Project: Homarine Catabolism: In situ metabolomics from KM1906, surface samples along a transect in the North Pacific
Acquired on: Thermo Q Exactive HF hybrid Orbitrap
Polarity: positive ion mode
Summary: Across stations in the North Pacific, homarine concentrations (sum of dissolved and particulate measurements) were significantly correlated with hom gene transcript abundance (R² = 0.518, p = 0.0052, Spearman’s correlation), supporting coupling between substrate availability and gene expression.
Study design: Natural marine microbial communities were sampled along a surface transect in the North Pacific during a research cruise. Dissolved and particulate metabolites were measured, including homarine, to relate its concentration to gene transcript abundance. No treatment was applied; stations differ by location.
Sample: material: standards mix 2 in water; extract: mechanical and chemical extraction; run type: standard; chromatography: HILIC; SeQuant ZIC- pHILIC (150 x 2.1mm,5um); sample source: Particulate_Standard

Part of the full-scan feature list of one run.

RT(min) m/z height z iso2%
12.37 138.055 2.4e5 1 -
12.39 608.089 1.7e6 1 5
12.39 630.071 5.0e5 1 -
12.39 625.116 4.1e5 1 7
12.39 652.053 2.0e5 - -
12.41 204.087 4.0e5 1 -
12.41 388.181 2.9e5 1 -
12.42 360.150 2.4e6 1 3
12.42 428.037 6.5e5 1 3
12.42 325.113 2.6e5 1 -
12.50 381.079 2.8e5 1 -
12.51 365.106 7.7e6 1 3
12.53 128.954 3.0e5 - -
12.56 88.022 2.0e5 - -
12.61 343.124 2.1e5 1 -
12.61 88.022 2.1e5 - -
12.62 245.057 1.5e6 1 4
12.66 223.075 4.2e6 1 4
12.70 88.076 3.5e5 - -
12.72 100.076 2.1e5 - -
12.72 112.062 2.0e5 - -
12.73 315.105 1.3e6 1 -
12.73 253.008 3.6e5 - -
12.73 97.029 3.4e5 1 -
12.73 338.181 3.0e5 1 -
12.76 88.076 3.3e5 - -
12.79 261.037 2.6e5 - -
12.79 278.064 2.0e5 - -
12.81 283.019 5.5e5 1 -
12.81 305.001 2.4e5 1 -
12.83 360.996 2.0e5 - -
12.90 331.089 2.1e5 - -
12.92 345.058 3.5e5 1 11
12.92 365.155 2.7e5 1 -
12.93 85.029 4.6e5 1 -
12.93 103.039 2.9e5 1 -
12.95 329.084 8.8e6 1 -
12.95 352.160 2.5e6 1 -
12.95 324.129 1.1e6 1 3
12.95 205.071 7.7e5 1 -
12.95 307.102 4.0e5 - -
12.95 368.155 2.7e5 1 -
12.96 396.916 1.7e5 1 16
12.98 128.954 6.0e5 - -
13.06 400.888 2.2e5 - -
13.06 62.982 1.8e5 - -
13.23 584.089 1.6e6 - -
13.23 405.010 8.8e5 - -
13.23 589.045 6.3e5 1 -
13.23 611.026 2.3e5 1 -
13.25 422.036 3.6e5 1 -
13.28 585.092 2.8e5 - -
13.36 232.926 6.0e5 - -
13.40 234.923 2.2e5 - -
13.42 508.004 6.4e5 1 3
13.45 100.076 2.3e5 - -
13.45 72.081 2.2e5 - -
13.46 364.065 1.4e6 1 2
13.46 112.062 2.0e5 - -
13.51 386.047 3.2e5 - -
13.60 128.954 4.6e5 - -
13.67 766.065 2.1e5 - -
13.71 744.083 1.7e6 1 8
13.71 372.545 4.3e5 1 -
13.71 88.076 3.2e5 - -
13.81 123.056 4.8e5 - -
13.82 187.000 1.9e5 - -
13.87 208.982 1.9e5 - -
13.91 184.949 3.6e5 - -
14.10 691.102 1.7e6 1 6
14.10 346.055 2.2e5 2 -
14.12 613.159 1.5e6 1 10
14.12 307.083 3.5e5 2 -
14.16 262.888 1.9e5 - -
14.21 142.939 3.7e5 - -
14.26 164.921 2.4e5 - -
14.49 212.944 2.0e5 - -
14.62 215.016 1.5e6 1 1
14.68 72.081 2.0e5 - -
14.70 88.076 3.3e5 - -
14.70 100.076 2.0e5 - -
14.75 86.061 1.8e5 - -
15.13 104.107 5.3e6 1 -
15.40 112.062 2.1e5 - -
15.45 88.076 3.1e5 - -
15.55 523.998 3.6e5 - -
15.69 88.076 2.9e5 - -
15.90 60.065 2.8e5 - -
16.02 61.040 4.8e5 - -
16.14 189.160 2.4e7 1 -
16.14 130.086 5.7e5 - -
16.14 84.081 2.7e5 1 -
16.16 190.157 1.7e5 - -
16.19 84.081 2.5e5 - -
16.48 60.065 2.8e5 - -
16.56 88.076 2.9e5 - -
16.62 86.061 1.8e5 - -
16.62 123.055 1.7e5 1 -
16.70 88.076 2.8e5 - -
16.81 76.076 1.9e5 - -
16.87 88.076 2.8e5 - -
17.12 95.050 2.3e5 - -
17.13 396.916 2.6e5 - -
17.13 400.888 2.6e5 - -
17.13 112.062 2.1e5 - -
17.13 391.961 2.0e5 - -
17.17 88.076 2.9e5 - -
17.34 86.061 1.6e5 - -
17.37 88.076 2.7e5 1 -
17.51 284.870 7.1e5 - -
17.51 123.056 1.8e5 - -
17.52 279.915 2.3e5 - -
17.54 88.076 2.8e5 - -
17.55 274.959 4.0e5 - -
17.57 257.933 5.5e6 - -
17.57 262.888 1.6e6 - -
17.57 514.859 3.5e5 - -
17.57 519.814 3.2e5 - -
17.57 524.769 2.1e5 - -
17.60 306.852 2.0e5 - -
17.65 88.076 2.8e5 - -
17.79 88.076 2.8e5 - -
18.05 95.050 1.8e5 - -
18.18 337.899 2.7e5 - -
18.25 95.050 2.1e5 - -
18.27 62.982 1.9e5 - -
18.30 88.076 2.9e5 - -
18.30 95.050 2.6e5 - -
18.30 112.062 1.6e5 - -
18.41 124.087 2.1e5 - -
18.78 62.982 2.1e5 - -
18.94 88.076 2.7e5 1 -
19.02 175.119 2.1e5 - -
19.05 88.076 2.8e5 - -
19.11 100.076 2.1e5 - -
19.11 112.062 1.9e5 - -
19.11 72.081 1.8e5 - -
19.19 88.076 2.9e5 - -
19.19 124.087 2.0e5 - -
19.31 95.050 2.8e5 - -
19.33 143.082 8.5e5 - -
19.33 112.051 2.5e5 - -
19.33 160.097 2.3e5 - -
19.33 124.087 2.2e5 1 6
19.34 111.092 1.7e5 - -
19.51 60.064 2.4e5 - -
19.53 124.087 2.1e5 - -
19.53 100.076 1.9e5 - -
19.55 92.037 2.5e5 - -
19.61 62.982 2.4e5 - -
19.78 60.064 2.1e5 - -
19.86 62.982 2.4e5 - -
19.90 124.087 1.9e5 - -
19.97 88.076 2.9e5 - -
20.01 95.050 2.6e5 - -
20.12 124.087 1.9e5 - -
20.15 62.982 2.3e5 - -
20.36 95.050 2.6e5 - -
20.54 112.062 2.6e5 - -
20.54 259.148 2.4e5 - -
20.54 100.076 2.4e5 - -
20.56 128.954 9.9e5 - -
20.56 400.888 2.9e5 - -
20.65 88.076 2.9e5 - -
20.65 62.982 2.7e5 - -
20.66 86.061 1.7e5 - -
20.70 95.050 3.2e5 - -
20.82 60.064 2.3e5 - -
20.93 396.916 2.7e5 1 -
21.84 88.076 3.1e5 - -
21.92 61.040 7.0e5 - -
21.92 75.056 4.4e5 1 -
21.94 62.061 3.4e5 1 -
21.97 81.045 3.8e5 - -
